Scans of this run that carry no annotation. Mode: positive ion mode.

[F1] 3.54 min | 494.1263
|m/z|RA|
|-----|-----|
|430.101|15|
|431.112|7|
|440.087|20|
|458.100|100|
|459.102|17|
|460.115|16|
|476.109|93|
|477.108|30|
|478.115|10|
|494.120|40|

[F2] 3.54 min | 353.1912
|m/z|RA|
|-----|-----|
|183.093|4|
|197.109|12|
|198.114|14|
|319.146|5|
|321.158|13|
|322.163|5|
|335.176|11|
|336.180|5|
|351.173|16|
|353.186|100|

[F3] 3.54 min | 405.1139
|m/z|RA|
|-----|-----|
|91.056|3|
|313.096|4|
|325.100|10|
|327.101|3|
|341.093|6|
|342.090|5|
|369.087|100|
|370.092|21|
|387.102|30|
|388.101|9|

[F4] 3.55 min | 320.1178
|m/z|RA|
|-----|-----|
|132.043|3|
|171.070|3|
|186.095|4|
|199.065|4|
|214.087|7|
|241.071|3|
|242.082|100|
|243.088|13|
|260.092|18|
|284.091|5|

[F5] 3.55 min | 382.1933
|m/z|RA|
|-----|-----|
|84.080|11|
|180.103|66|
|232.925|18|
|243.087|17|
|301.931|11|
|303.172|27|
|331.212|14|
|379.681|14|
|380.187|16|
|382.188|100|

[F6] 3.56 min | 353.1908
|m/z|RA|
|-----|-----|
|58.960|4|
|156.085|4|
|197.107|12|
|198.114|7|
|221.106|4|
|235.123|5|
|321.161|12|
|335.174|10|
|351.172|11|
|353.186|100|

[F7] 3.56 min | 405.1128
|m/z|RA|
|-----|-----|
|136.076|6|
|171.084|5|
|180.103|7|
|245.125|5|
|325.101|10|
|341.097|14|
|369.087|100|
|370.091|16|
|387.100|36|
|388.095|11|

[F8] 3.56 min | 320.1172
|m/z|RA|
|-----|-----|
|158.095|8|
|162.054|8|
|184.078|6|
|186.095|7|
|187.094|8|
|198.088|7|
|242.082|100|
|243.084|12|
|257.090|8|
|260.094|17|

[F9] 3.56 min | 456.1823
|m/z|RA|
|-----|-----|
|301.083|24|
|401.041|77|
|402.040|14|
|417.149|19|
|419.051|100|
|420.055|19|
|421.141|20|
|435.160|21|
|437.062|13|
|439.150|17|

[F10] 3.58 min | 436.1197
|m/z|RA|
|-----|-----|
|344.104|2|
|372.099|7|
|398.078|3|
|400.094|100|
|401.097|28|
|402.100|3|
|418.104|45|
|419.107|13|
|420.110|2|
|436.115|7|

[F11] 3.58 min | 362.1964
|m/z|RA|
|-----|-----|
|84.082|100|
|88.040|40|
|118.069|45|
|180.103|42|
|187.148|55|
|193.078|39|
|201.131|44|
|288.058|43|
|293.128|38|
|348.095|38|

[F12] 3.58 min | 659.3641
|m/z|RA|
|-----|-----|
|228.097|17|
|229.155|100|
|246.110|12|
|315.125|12|
|333.142|24|
|493.287|26|
|493.788|29|
|593.799|14|
|657.359|11|
|659.359|28|

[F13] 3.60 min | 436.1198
|m/z|RA|
|-----|-----|
|344.103|3|
|372.099|7|
|398.077|3|
|400.093|100|
|401.097|26|
|402.098|4|
|418.104|47|
|419.108|11|
|420.107|2|
|436.113|7|

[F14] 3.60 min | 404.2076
|m/z|RA|
|-----|-----|
|120.083|41|
|153.041|36|
|183.079|29|
|347.173|31|
|367.086|32|
|384.064|100|
|386.078|56|

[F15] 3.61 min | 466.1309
|m/z|RA|
|-----|-----|
|355.094|8|
|356.101|10|
|412.096|21|
|413.099|13|
|418.140|10|
|430.104|100|
|431.102|26|
|448.114|67|
|449.114|22|
|466.127|21|

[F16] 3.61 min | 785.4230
|m/z|RA|
|-----|-----|
|229.121|4|
|416.387|3|
|503.294|3|
|590.131|3|
|706.050|3|
|785.415|100|

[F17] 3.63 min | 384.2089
|m/z|RA|
|-----|-----|
|89.060|5|
|133.088|7|
|260.126|19|
|309.991|5|
|349.108|5|
|350.188|4|
|365.114|4|
|367.125|7|
|384.205|100|

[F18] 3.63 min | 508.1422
|m/z|RA|
|-----|-----|
|452.091|42|
|470.100|100|
|471.101|55|
|472.112|49|
|473.112|16|
|488.110|99|
|489.114|51|
|490.130|25|
|491.126|27|
|506.114|38|

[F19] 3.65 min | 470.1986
|m/z|RA|
|-----|-----|
|355.265|11|
|360.134|12|
|374.153|8|
|377.150|11|
|392.161|13|
|402.148|36|
|420.155|100|
|421.158|38|
|438.167|49|
|439.173|24|

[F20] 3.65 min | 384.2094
|m/z|RA|
|-----|-----|
|65.038|3|
|219.102|3|
|255.057|3|
|260.130|5|
|273.120|3|
|349.120|71|
|350.123|19|
|367.129|100|
|368.133|18|
|384.204|23|

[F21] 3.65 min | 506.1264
|m/z|RA|
|-----|-----|
|358.191|7|
|391.979|8|
|452.090|57|
|453.088|10|
|470.097|100|
|471.101|31|
|472.109|9|
|488.111|86|
|489.113|26|
|490.131|13|

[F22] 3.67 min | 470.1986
|m/z|RA|
|-----|-----|
|359.135|7|
|376.144|13|
|377.152|9|
|392.160|9|
|402.146|26|
|403.148|9|
|420.157|100|
|421.158|23|
|438.167|48|
|439.168|17|

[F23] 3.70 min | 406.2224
|m/z|RA|
|-----|-----|
|89.060|9|
|144.076|13|
|180.110|7|
|280.138|6|
|314.056|5|
|349.121|5|
|391.121|6|
|392.087|10|
|403.710|13|
|406.217|100|

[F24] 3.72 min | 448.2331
|m/z|RA|
|-----|-----|
|178.052|5|
|322.125|5|
|330.119|6|
|412.118|4|
|423.201|5|
|430.106|10|
|432.114|4|
|445.217|13|
|445.718|9|
|448.227|100|

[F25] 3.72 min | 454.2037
|m/z|RA|
|-----|-----|
|180.103|7|
|255.115|9|
|311.103|100|
|312.111|82|
|313.116|15|
|329.114|47|
|330.122|66|
|331.120|11|
|401.044|6|
|454.198|13|

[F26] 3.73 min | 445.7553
|m/z|RA|
|-----|-----|
|116.071|2|
|241.115|2|
|319.128|3|
|327.189|2|
|412.095|26|
|413.102|6|
|428.082|3|
|430.103|100|
|431.107|14|

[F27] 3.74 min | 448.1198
|m/z|RA|
|-----|-----|
|356.103|3|
|357.110|2|
|384.100|9|
|385.100|5|
|412.094|100|
|413.096|33|
|414.107|9|
|430.103|65|
|431.105|17|
|432.108|5|

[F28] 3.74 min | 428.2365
|m/z|RA|
|-----|-----|
|89.061|25|
|133.085|34|
|166.089|20|
|180.102|18|
|303.170|21|
|304.119|17|
|305.125|41|
|394.176|100|
|395.189|34|
|425.216|31|

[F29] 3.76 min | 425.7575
|m/z|RA|
|-----|-----|
|110.071|50|
|150.055|64|
|255.080|100|
|288.128|44|
|304.117|42|
|394.185|67|
|403.213|41|
|408.095|42|
|408.156|45|
|423.126|44|

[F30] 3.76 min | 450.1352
|m/z|RA|
|-----|-----|
|384.102|6|
|386.115|8|
|412.094|69|
|413.097|22|
|414.108|100|
|415.112|27|
|430.102|32|
|431.107|15|
|432.117|53|
|433.120|15|

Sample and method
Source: Homo sapiens
MS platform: maXis
Preparation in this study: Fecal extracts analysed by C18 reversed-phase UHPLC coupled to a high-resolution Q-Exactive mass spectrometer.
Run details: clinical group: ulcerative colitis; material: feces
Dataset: IBD Severity Part 2 Human Samples
